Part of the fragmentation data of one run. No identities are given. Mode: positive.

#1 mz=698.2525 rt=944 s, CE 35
251.1609;0.64, 264.1867;0.28, 314.1107;0.19, 325.0612;0.48, 334.2805;0.24, 396.4457;0.37, 404.2818;0.23, 412.9825;0.37, 432.1980;0.34, 439.2124;0.39, 446.1095;0.33, 449.1183;0.19, 458.4205;0.21, 518.0059;0.29, 535.2565;0.30, 567.3052;0.68, 595.6275;0.17, 601.4616;0.31, 602.9448;0.18, 611.5438;0.69, 612.5374;0.17, 613.2670;0.72, 636.2918;0.38, 659.0552;0.19, 662.7495;0.20, 680.0622;1.00, 681.3765;0.78, 688.3690;0.42

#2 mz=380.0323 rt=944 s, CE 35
311.9348;1.00

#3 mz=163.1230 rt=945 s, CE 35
103.0733;0.02, 107.0790;1.00, 117.0724;0.03, 122.0677;0.07, 135.0156;0.14, 145.0557;0.62, 153.9728;0.05, 154.8298;0.03

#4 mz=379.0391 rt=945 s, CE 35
310.0195;0.32, 310.9872;1.00

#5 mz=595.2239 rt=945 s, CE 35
195.1680;0.21, 305.3317;0.17, 354.1204;0.25, 365.0959;0.15, 368.1194;0.18, 383.3599;1.00, 397.2000;0.72, 414.3244;0.15, 415.4007;0.27, 417.8120;0.19, 422.1843;0.16, 433.0955;0.16, 434.2873;0.46, 436.2725;0.14, 449.0726;0.13, 463.3996;0.18, 503.2216;0.17, 522.4133;0.28, 529.8981;0.13, 548.1913;0.14, 550.9846;0.15, 554.5330;0.16, 560.9651;0.28, 563.2197;0.33, 571.3713;0.28, 574.4548;0.20, 577.2331;0.31, 580.1735;0.16

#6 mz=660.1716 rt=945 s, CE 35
207.1056;0.09, 208.1770;0.04, 211.2037;0.04, 236.0440;0.08, 264.0136;1.00, 274.1150;0.03, 297.2198;0.06, 338.9907;0.11, 347.2325;0.05, 365.1092;0.04, 393.0515;0.38, 404.9357;0.03, 423.0695;0.03, 428.0696;0.06, 450.0563;0.03, 468.1246;0.21, 513.0853;0.04, 530.4958;0.02, 531.1255;0.43, 585.1907;0.51, 642.0772;0.10, 643.1019;0.03

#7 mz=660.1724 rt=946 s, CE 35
207.1638;0.09, 208.1670;0.03, 211.0903;0.03, 236.0613;0.09, 264.0258;1.00, 274.0556;0.05, 297.1204;0.05, 322.0851;0.04, 338.9981;0.09, 347.0728;0.04, 365.1486;0.04, 393.0500;0.31, 404.8996;0.03, 428.1453;0.03, 468.1071;0.20, 512.9847;0.05, 531.1283;0.49, 585.0660;0.55, 642.2294;0.08, 643.2231;0.02

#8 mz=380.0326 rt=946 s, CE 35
311.9112;1.00

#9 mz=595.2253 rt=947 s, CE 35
178.1349;0.07, 195.2134;0.08, 208.2184;0.06, 308.3665;0.10, 354.3102;0.10, 383.2732;0.55, 386.3068;0.08, 397.1078;0.27, 414.4092;0.08, 422.3087;0.13, 433.1279;0.13, 434.2310;1.00, 448.2017;0.08, 463.1409;0.07, 487.0451;0.07, 503.5737;0.06, 514.8259;0.06, 521.5792;0.07, 527.3414;0.15, 531.4235;0.10, 533.6545;0.06, 545.3438;0.11, 549.2476;0.14, 550.3690;0.25, 555.1431;0.10, 563.4427;0.21, 577.2927;0.56, 578.4421;0.08

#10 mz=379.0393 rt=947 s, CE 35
310.0036;0.31, 310.9604;1.00

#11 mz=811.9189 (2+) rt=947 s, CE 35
665.6888;0.04, 666.6945;0.15, 680.1689;0.26, 680.9482;0.46, 681.9554;0.03, 722.7840;0.06, 723.4780;0.13, 727.7505;0.03, 728.5789;0.07, 736.8780;0.59, 737.5392;1.00, 738.4005;0.03, 788.3997;0.03, 789.0479;0.26, 794.2601;0.12, 802.6307;0.06, 994.3655;0.03, 995.3941;0.03, 996.4692;0.03, 1065.3344;0.02, 1066.4365;0.07, 1067.5742;0.09, 1164.7122;0.09, 1165.5818;0.11, 1166.5249;0.17, 1167.4580;0.04, 1222.7242;0.07, 1223.5405;0.07

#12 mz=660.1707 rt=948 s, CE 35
199.1376;0.02, 207.1077;0.09, 208.1979;0.05, 210.9950;0.03, 236.0116;0.11, 264.1066;1.00, 274.0988;0.05, 297.1352;0.05, 322.1392;0.03, 338.9478;0.11, 347.2079;0.05, 348.1731;0.02, 364.9469;0.03, 393.0121;0.42, 404.9269;0.03, 423.0497;0.03, 428.0928;0.06, 468.1412;0.25, 513.0434;0.06, 531.0411;0.49, 585.1315;0.60, 642.1506;0.08, 643.2048;0.06

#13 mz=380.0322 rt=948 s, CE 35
311.9798;1.00

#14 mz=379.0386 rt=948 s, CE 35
309.9896;0.31, 310.9616;1.00

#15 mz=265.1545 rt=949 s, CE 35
152.1710;0.07, 177.1683;0.87, 206.2385;0.21, 248.1500;1.00

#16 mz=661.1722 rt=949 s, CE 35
207.0783;0.08, 208.0502;0.13, 211.2416;0.05, 235.9626;0.07, 237.1423;0.09, 264.0852;0.96, 265.0836;0.94, 298.1354;0.05, 323.0176;0.06, 338.9819;0.11, 340.0521;0.12, 348.2236;0.05, 365.0960;0.05, 366.1577;0.04, 393.0449;0.26, 394.1068;0.47, 423.9761;0.05, 428.0190;0.04, 429.0953;0.09, 468.0883;0.14, 469.1241;0.32, 514.1326;0.08, 530.9863;0.18, 532.1133;0.73, 585.3085;0.17, 586.2068;1.00, 643.0621;0.17, 644.1263;0.11

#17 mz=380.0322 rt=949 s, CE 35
311.9491;1.00

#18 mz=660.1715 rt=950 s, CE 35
199.2146;0.03, 207.1124;0.08, 208.1174;0.04, 211.1991;0.02, 236.0833;0.08, 264.0715;1.00, 274.1932;0.03, 297.1279;0.04, 321.9989;0.02, 339.0574;0.09, 347.0956;0.05, 364.9833;0.03, 393.0654;0.30, 404.9113;0.03, 428.0877;0.05, 468.0294;0.21, 513.1215;0.05, 530.9760;0.47, 585.1302;0.53, 642.0439;0.08, 643.0465;0.05

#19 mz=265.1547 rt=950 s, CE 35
98.1173;0.02, 114.0899;0.13, 115.1521;0.11, 152.0809;0.10, 177.0720;0.83, 206.1270;0.22, 248.1705;1.00

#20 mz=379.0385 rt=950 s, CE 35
309.9856;0.31, 310.9813;1.00

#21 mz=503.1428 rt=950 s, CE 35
261.2104;0.02, 359.0814;0.05, 405.1710;1.00, 485.1277;0.04

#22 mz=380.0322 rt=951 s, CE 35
311.9275;1.00

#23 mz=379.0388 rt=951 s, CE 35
310.0582;0.36, 310.9641;1.00

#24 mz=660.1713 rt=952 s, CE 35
207.0308;0.09, 208.1306;0.05, 219.0798;0.02, 236.1474;0.11, 264.0240;1.00, 274.1862;0.03, 297.2158;0.06, 322.1308;0.02, 339.0072;0.10, 347.1749;0.06, 365.0457;0.02, 392.9987;0.38, 404.9047;0.04, 423.0770;0.03, 428.0453;0.05, 450.2258;0.03, 468.0753;0.17, 513.1469;0.06, 531.0401;0.60, 585.1286;0.61, 641.1697;0.02, 642.0897;0.06, 643.1003;0.03

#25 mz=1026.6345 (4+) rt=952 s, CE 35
968.2478;0.21, 972.6230;0.13, 978.3279;0.18, 981.1542;0.13, 985.7792;0.28, 989.2544;0.21, 991.4037;0.18, 993.3442;0.26, 993.9678;0.64, 998.4894;0.13, 999.0962;0.20, 1004.3650;0.12, 1006.4011;0.44, 1008.8677;0.62, 1010.6260;0.52, 1107.6099;0.14, 1110.8588;0.30, 1117.0940;0.31, 1123.0344;0.15, 1248.0145;0.12, 1296.5220;0.14, 1302.8649;0.14, 1306.9922;0.35, 1310.3478;0.16, 1312.8556;0.19, 1318.5474;1.00, 1324.4546;0.82, 1330.8260;0.32

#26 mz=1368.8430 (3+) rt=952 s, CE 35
1273.8252;0.18, 1276.7498;0.21, 1284.9644;0.27, 1288.4836;0.37, 1289.3628;0.24, 1291.9131;0.15, 1296.7328;0.21, 1301.2598;0.15, 1302.5103;0.27, 1303.8672;0.29, 1306.7010;0.28, 1309.8210;0.14, 1312.4916;0.40, 1313.2170;0.14, 1315.2397;0.17, 1318.6453;0.47, 1323.1598;0.14, 1324.5856;0.39, 1338.6514;0.25, 1341.6348;0.33, 1344.8365;0.63, 1345.5637;0.43, 1347.5022;0.54, 1348.3105;0.18, 1350.7988;1.00, 1591.3733;0.19, 1675.4823;0.18, 1683.8640;0.15

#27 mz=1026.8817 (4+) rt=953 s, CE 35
975.6438;0.16, 977.6307;0.21, 980.9426;0.29, 984.3997;0.24, 987.6056;0.16, 989.3782;0.51, 993.6416;0.44, 994.4851;0.19, 998.4626;0.21, 1002.3322;0.21, 1004.1890;0.31, 1006.6995;0.64, 1008.8073;0.63, 1010.9478;0.29, 1079.4663;0.15, 1122.6633;0.19, 1256.9921;0.18, 1288.9949;0.23, 1296.4031;0.18, 1297.0551;0.27, 1298.0647;0.17, 1308.3038;0.17, 1312.7118;0.49, 1314.2662;0.21, 1318.6018;1.00, 1324.1012;0.34, 1324.7245;0.80, 1330.6063;0.29

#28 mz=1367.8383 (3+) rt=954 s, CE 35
1252.8708;0.21, 1254.0179;0.16, 1258.6281;0.34, 1259.6648;0.18, 1281.8345;0.16, 1287.7860;0.16, 1291.3726;0.22, 1297.2751;0.17, 1300.8127;0.28, 1302.2775;0.18, 1307.7463;0.16, 1318.4043;0.29, 1324.6876;0.40, 1329.9573;0.22, 1330.6577;0.20, 1333.4364;0.15, 1336.0461;0.27, 1339.1074;0.32, 1342.0398;0.26, 1345.0685;1.00, 1347.3318;0.66, 1348.0896;0.22, 1350.5154;0.55, 1351.3333;0.15, 1590.9390;0.21, 1674.8254;0.25, 1683.8925;0.26, 1703.7734;0.28

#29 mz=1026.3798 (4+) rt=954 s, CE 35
384.4396;0.19, 737.3555;0.20, 910.6224;0.28, 966.9412;0.21, 969.3086;0.22, 972.9166;0.21, 980.4896;1.00, 984.3180;0.44, 1010.4224;0.22, 1114.4019;0.24, 1122.9589;0.21, 1142.4253;0.23, 1181.3196;0.20, 1198.2681;0.22, 1212.8273;0.19, 1227.3549;0.22, 1285.1948;0.22, 1285.8547;0.55, 1286.9495;0.19, 1296.7727;0.31, 1300.3468;0.29, 1300.9669;0.27, 1308.0354;0.58, 1312.5717;0.55, 1318.6456;0.32, 1323.8990;0.62, 1324.5197;0.50, 1894.6566;0.18

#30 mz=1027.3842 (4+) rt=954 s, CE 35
980.6198;0.13, 982.8202;0.12, 986.4927;0.14, 989.4622;0.62, 992.7080;0.13, 994.1034;0.34, 994.8263;0.13, 998.5703;0.17, 1002.0055;0.17, 1005.0339;0.16, 1006.6753;0.23, 1007.2993;0.17, 1009.3037;1.00, 1011.1223;0.39, 1111.5273;0.13, 1117.2139;0.21, 1123.4272;0.24, 1297.4972;0.17, 1303.1040;0.13, 1306.8815;0.17, 1308.5939;0.17, 1312.9548;0.47, 1314.0840;0.14, 1319.0216;0.94, 1324.4689;0.37, 1325.1825;0.92, 1329.3357;0.19, 1331.2572;0.27

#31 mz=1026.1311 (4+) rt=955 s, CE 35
980.5459;0.15, 982.3088;0.22, 984.6952;0.25, 986.2078;0.11, 989.0081;0.24, 993.6378;0.39, 996.8604;0.14, 1001.7048;0.14, 1004.5537;0.14, 1006.2837;0.39, 1008.6560;0.63, 1009.4612;0.20, 1011.0264;0.24, 1013.4922;0.18, 1117.0320;0.18, 1122.8104;0.30, 1294.7880;0.11, 1302.0879;0.15, 1302.9797;0.12, 1306.5728;0.15, 1308.4545;0.12, 1312.5544;0.20, 1318.0779;0.16, 1318.9078;0.29, 1324.4012;1.00, 1325.2421;0.17, 1329.1289;0.17, 1331.0480;0.13

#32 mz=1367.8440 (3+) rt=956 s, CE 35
1267.5266;0.12, 1277.1812;0.17, 1282.3333;0.31, 1285.4049;0.15, 1291.7266;0.14, 1295.0154;0.12, 1298.3879;0.14, 1301.0828;0.15, 1308.0969;0.22, 1309.2075;0.29, 1311.9945;0.32, 1312.8485;0.22, 1317.3689;0.19, 1318.3965;0.25, 1323.9160;0.33, 1330.5227;0.19, 1336.1541;0.12, 1338.7211;0.23, 1339.6726;0.12, 1341.5908;0.51, 1344.7458;1.00, 1346.9188;0.27, 1347.5500;0.18, 1350.4524;0.56, 1509.9384;0.18, 1582.1130;0.13, 1683.3649;0.22, 1718.7233;0.13

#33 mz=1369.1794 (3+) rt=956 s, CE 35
1276.8186;0.23, 1286.0824;0.25, 1288.3145;0.19, 1297.5895;0.20, 1301.3179;0.15, 1304.7542;0.15, 1306.8408;0.35, 1312.7736;0.36, 1313.8116;0.19, 1314.9778;0.19, 1318.2939;0.42, 1318.9220;0.43, 1323.1208;0.17, 1324.4744;0.98, 1325.8243;0.19, 1330.5967;0.19, 1336.6625;0.22, 1338.6414;0.23, 1341.6379;0.79, 1342.5959;0.24, 1344.9595;0.91, 1345.6566;0.30, 1347.4590;0.53, 1348.1912;0.46, 1350.6421;1.00, 1351.3606;0.39, 1674.7072;0.22, 1683.8148;0.19

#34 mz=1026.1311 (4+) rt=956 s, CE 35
838.2882;0.45, 910.3217;0.72, 961.8586;0.70, 971.6514;0.87, 980.5486;0.61, 998.1941;0.30, 1156.4738;0.28, 1207.1887;0.37, 1314.4554;0.54, 1861.2317;0.45, 1900.3014;1.00

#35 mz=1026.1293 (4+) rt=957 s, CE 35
959.4078;0.15, 979.4924;0.20, 982.4922;0.17, 984.8837;0.26, 989.4292;0.52, 993.9773;0.26, 1000.1265;0.13, 1002.0891;0.17, 1004.4819;0.20, 1007.1124;0.22, 1008.8037;0.51, 1009.5110;0.31, 1010.6873;0.29, 1013.4641;0.15, 1122.6957;0.27, 1207.9714;0.15, 1248.6989;0.13, 1288.2533;0.14, 1297.8162;0.15, 1307.0018;0.30, 1308.2886;0.14, 1312.8792;0.21, 1314.8374;0.14, 1318.4890;0.52, 1319.3844;0.17, 1324.4843;1.00, 1325.2748;0.13, 1330.8727;0.22

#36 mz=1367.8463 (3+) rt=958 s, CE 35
1244.9707;0.30, 1247.6188;0.61, 1268.1394;0.26, 1276.5161;0.29, 1282.8923;0.35, 1289.7305;0.35, 1295.1041;0.41, 1301.1260;0.35, 1303.1949;0.27, 1312.6188;0.47, 1313.9843;0.66, 1318.4258;0.95, 1324.4410;0.46, 1327.1062;0.29, 1328.4890;0.24, 1331.5050;0.31, 1336.2654;0.69, 1341.3750;0.33, 1342.3262;0.41, 1344.5759;1.00, 1345.2400;0.92, 1347.0610;0.24, 1347.9119;0.70, 1350.7867;0.28, 1542.0646;0.25, 1619.9705;0.47, 1683.6078;0.55, 1970.3826;0.24

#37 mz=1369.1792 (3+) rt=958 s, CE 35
1282.6572;0.13, 1286.4913;0.15, 1289.1122;0.18, 1300.8899;0.15, 1303.7518;0.10, 1306.9213;0.12, 1309.5792;0.18, 1312.6841;0.31, 1315.2900;0.14, 1317.7654;0.16, 1318.8057;0.37, 1324.4353;0.44, 1330.5276;0.11, 1335.1101;0.15, 1338.8435;0.12, 1341.8997;0.33, 1342.6199;0.13, 1344.9697;0.63, 1345.6874;0.24, 1347.2625;0.16, 1347.9323;0.44, 1350.8113;1.00, 1351.5105;0.17, 1591.5310;0.21, 1665.9819;0.10, 1674.9426;0.22, 1683.6686;0.28, 1684.6578;0.13

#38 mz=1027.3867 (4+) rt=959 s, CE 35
985.0668;0.45, 986.1023;0.15, 986.8639;0.17, 989.0085;0.14, 989.6603;0.45, 990.4438;0.21, 993.4680;0.21, 994.2219;0.56, 999.4540;0.14, 1001.9678;0.14, 1006.5874;0.27, 1007.3044;0.22, 1009.3038;0.53, 1011.1627;0.30, 1055.8328;0.15, 1111.3970;0.17, 1142.3530;0.14, 1277.0337;0.14, 1302.7074;0.17, 1308.5538;0.16, 1309.6344;0.18, 1313.0861;0.59, 1314.5126;0.33, 1318.7439;0.79, 1319.3632;0.51, 1324.7552;1.00, 1325.6484;0.40, 1331.0857;0.33

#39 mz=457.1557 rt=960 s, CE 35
162.9368;0.16, 187.1449;0.16, 213.0434;0.17, 215.1612;0.17, 258.9870;0.17, 294.9749;1.00, 325.0095;0.87, 328.0864;0.49, 342.1008;0.16, 349.7985;0.61, 359.3317;0.14, 361.3199;0.13, 370.3494;0.31, 375.8585;0.13, 376.7603;0.15, 382.3017;0.21, 400.1419;0.38, 411.0845;0.20, 412.0772;0.74, 413.0791;0.20, 419.2682;0.18, 421.1713;0.44, 432.0063;0.51, 439.0544;0.32, 440.1092;0.77, 441.7343;0.19, 447.9430;0.69, 451.2700;0.20

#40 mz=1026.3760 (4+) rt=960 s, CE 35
960.7410;0.11, 972.8875;0.14, 984.7725;0.10, 985.6886;0.10, 992.8291;0.14, 994.2850;0.21, 995.7184;0.23, 997.0356;0.19, 1004.7036;0.44, 1006.7500;0.25, 1009.0782;0.16, 1010.8052;0.41, 1011.4058;0.13, 1111.1746;0.16, 1224.9913;0.13, 1231.9773;0.14, 1254.8474;0.11, 1289.2618;0.16, 1290.8413;0.12, 1306.8466;0.30, 1312.4686;0.44, 1313.2522;0.22, 1315.1520;0.26, 1318.7389;0.71, 1323.8077;0.15, 1324.4865;1.00, 1327.7028;0.14, 1330.7018;0.11

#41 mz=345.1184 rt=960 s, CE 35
169.0157;0.18, 178.0376;0.09, 183.1454;0.30, 189.1780;0.10, 201.1595;0.08, 208.0272;0.10, 211.0845;0.19, 216.9770;0.11, 223.1397;0.25, 223.9962;0.12, 238.1644;0.10, 248.1800;0.08, 253.0958;0.24, 258.1628;0.15, 265.1095;0.10, 270.2635;0.20, 271.0973;0.12, 276.0109;0.19, 277.1866;0.26, 281.0241;0.09, 299.1181;0.29, 300.9404;0.08, 303.1920;0.11, 309.2002;0.29, 314.8351;0.09, 327.2107;1.00, 335.9567;0.98, 337.1236;0.16

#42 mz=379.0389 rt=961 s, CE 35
216.1032;0.10, 286.1860;0.09, 310.0399;0.32, 311.0208;1.00, 333.2195;0.02, 347.1923;0.04, 361.0965;0.08

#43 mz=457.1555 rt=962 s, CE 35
187.1543;0.10, 215.2338;0.09, 221.2216;0.10, 240.7407;0.16, 246.8750;0.09, 265.2635;0.09, 274.1645;0.10, 295.0312;0.36, 325.0930;0.15, 328.1767;0.22, 336.1428;0.17, 337.9845;0.09, 349.9973;0.41, 370.0017;0.18, 385.1212;0.21, 400.2709;0.55, 401.2252;0.10, 402.3897;0.37, 410.8866;0.09, 412.1975;0.21, 413.9736;0.15, 421.2705;0.16, 431.7766;0.35, 438.9221;0.46, 440.2319;0.82, 445.4208;0.13, 447.9174;1.00, 449.0612;0.12

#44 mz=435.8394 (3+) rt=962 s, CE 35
349.9124;0.15, 353.0195;0.04, 368.0807;0.08, 372.0602;0.03, 380.5485;0.02, 387.2256;0.11, 392.9571;1.00, 393.7950;0.02, 410.9583;0.20, 415.0111;0.03, 451.1367;0.03, 478.3768;0.02, 515.8170;0.19, 524.1970;0.07, 524.8422;0.04, 551.3448;0.05, 588.7010;0.04, 589.3195;0.04

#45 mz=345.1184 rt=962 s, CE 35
130.0600;0.14, 147.1571;0.07, 169.1737;0.20, 183.1319;0.16, 185.0842;0.11, 210.2289;0.21, 211.0967;0.10, 243.0256;0.08, 253.0710;0.07, 263.8658;0.07, 270.0829;0.10, 271.1837;0.05, 273.0341;0.05, 274.2816;0.05, 277.0059;0.07, 277.9581;0.07, 280.9387;0.13, 285.0069;0.08, 299.1602;0.26, 301.0881;0.08, 309.2879;0.06, 317.1635;0.07, 322.9021;0.06, 327.1898;1.00, 328.3375;0.10, 334.8773;0.07, 335.8039;0.51, 336.7501;0.38

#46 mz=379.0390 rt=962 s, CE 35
216.1580;0.09, 286.1005;0.08, 309.9180;0.30, 310.9549;1.00, 347.1257;0.03, 361.1226;0.08

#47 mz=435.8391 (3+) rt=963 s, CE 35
349.9231;0.11, 353.0478;0.07, 367.9939;0.06, 387.2242;0.14, 392.9415;1.00, 410.9917;0.25, 451.3336;0.05, 515.6315;0.10, 516.2602;0.04, 524.1985;0.08, 524.8401;0.04, 551.3093;0.03, 588.8582;0.06

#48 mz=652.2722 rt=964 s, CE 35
247.0999;0.02, 283.1790;0.11, 322.1328;0.05, 490.2204;0.02, 515.3203;0.03, 590.2872;0.03, 634.2208;1.00

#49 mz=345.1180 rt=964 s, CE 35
112.9866;0.09, 169.1351;0.50, 183.1635;0.76, 185.0686;0.10, 188.9895;0.09, 211.1519;0.49, 214.9138;0.07, 224.0350;0.16, 238.2322;0.09, 248.2321;0.14, 253.2968;0.10, 257.1872;0.06, 270.3351;0.50, 271.3275;0.16, 276.0117;0.20, 277.0611;0.45, 279.2644;0.12, 281.0578;0.16, 291.2092;0.13, 299.1553;0.21, 317.3765;0.18, 321.7866;0.08, 327.1200;1.00, 329.2656;0.09, 330.1409;0.07, 332.9386;0.15, 335.9105;0.50, 336.9400;0.24

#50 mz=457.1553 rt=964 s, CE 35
215.0104;0.10, 229.2333;0.54, 257.0621;0.10, 265.0998;0.13, 291.1709;0.11, 295.1060;0.17, 324.9881;0.26, 327.2155;0.09, 343.2042;0.15, 344.3723;0.12, 349.7621;0.28, 370.1982;0.78, 386.3423;0.14, 394.3245;0.11, 398.1207;0.14, 400.3640;0.14, 404.4722;0.11, 410.1863;0.14, 411.0302;0.10, 412.1183;0.29, 418.0800;0.18, 428.4871;0.11, 436.3818;0.14, 439.1481;1.00, 440.1814;0.80, 441.8546;0.11, 444.7443;0.24, 448.0410;0.27

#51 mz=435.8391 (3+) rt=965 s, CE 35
349.8944;0.13, 352.8448;0.06, 367.8895;0.08, 387.1460;0.12, 392.9432;1.00, 393.7011;0.03, 410.8988;0.23, 451.2443;0.03, 515.6202;0.08, 516.3430;0.04, 524.4373;0.13, 528.9484;0.02, 551.6597;0.06, 588.7146;0.04

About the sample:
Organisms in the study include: Solanum lycopersicum, Solanum peruvianum, Solanum pennellii, Solanum galapagense
Acquired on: LTQ-FT (Thermo Fisher Scientific)
Sample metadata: tissue: fruit; organism: Solanum peruvianum; cultivar: LA3858
Project: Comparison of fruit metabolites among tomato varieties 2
